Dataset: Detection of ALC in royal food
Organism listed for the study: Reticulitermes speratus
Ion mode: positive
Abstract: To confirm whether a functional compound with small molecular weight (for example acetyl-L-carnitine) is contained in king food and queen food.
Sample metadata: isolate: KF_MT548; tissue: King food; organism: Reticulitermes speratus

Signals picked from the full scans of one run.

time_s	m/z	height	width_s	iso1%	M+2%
7	139.0729	2.6e7	7	-	-
7	149.0029	1.8e7	17	2	-
7	182.9025	1.5e7	15	-	-
7	181.0288	1.4e7	13	-	-
7	139.0547	1.4e7	15	-	-
7	153.0340	1.1e7	17	-	-
7	134.9967	7.5e6	13	7	-
7	107.0288	7.0e6	15	-	-
7	121.0079	5.1e6	15	-	-
7	393.0827	4.2e6	10	-	-
7	153.0703	4.1e6	15	-	-
7	162.9914	3.8e6	8	-	-
7	172.9787	3.8e6	7	-	-
7	135.0234	3.5e6	15	-	-
7	174.9913	3.4e6	8	-	-
7	141.0886	3.3e6	10	-	-
7	214.9285	2.9e6	5	-	-
7	209.0602	2.2e6	15	-	-
7	181.0382	2.2e6	7	-	-
7	207.0177	2.1e6	12	-	-
7	277.0955	2.0e6	12	-	-
7	181.9029	1.8e6	12	-	-
7	167.0495	1.7e6	15	-	-
7	167.0226	1.5e6	7	-	-
7	174.9756	1.5e6	12	-	-
7	102.9707	1.4e6	13	-	-
7	140.9525	1.3e6	12	-	-
7	150.0154	1.1e6	7	-	-
7	167.0859	9.9e5	15	-	-
7	101.0088	9.9e5	7	-	-
7	176.9744	9.5e5	13	-	-
7	219.0539	8.9e5	8	-	-
7	179.9028	8.5e5	13	-	-
7	193.0384	8.1e5	12	-	-
7	126.0424	7.8e5	15	-	-
7	233.0696	7.6e5	7	-	-
7	142.9494	6.6e5	12	-	-
7	222.9705	5.5e5	10	-	-
7	144.9482	5.0e5	10	-	-
7	209.0698	4.7e5	15	-	-
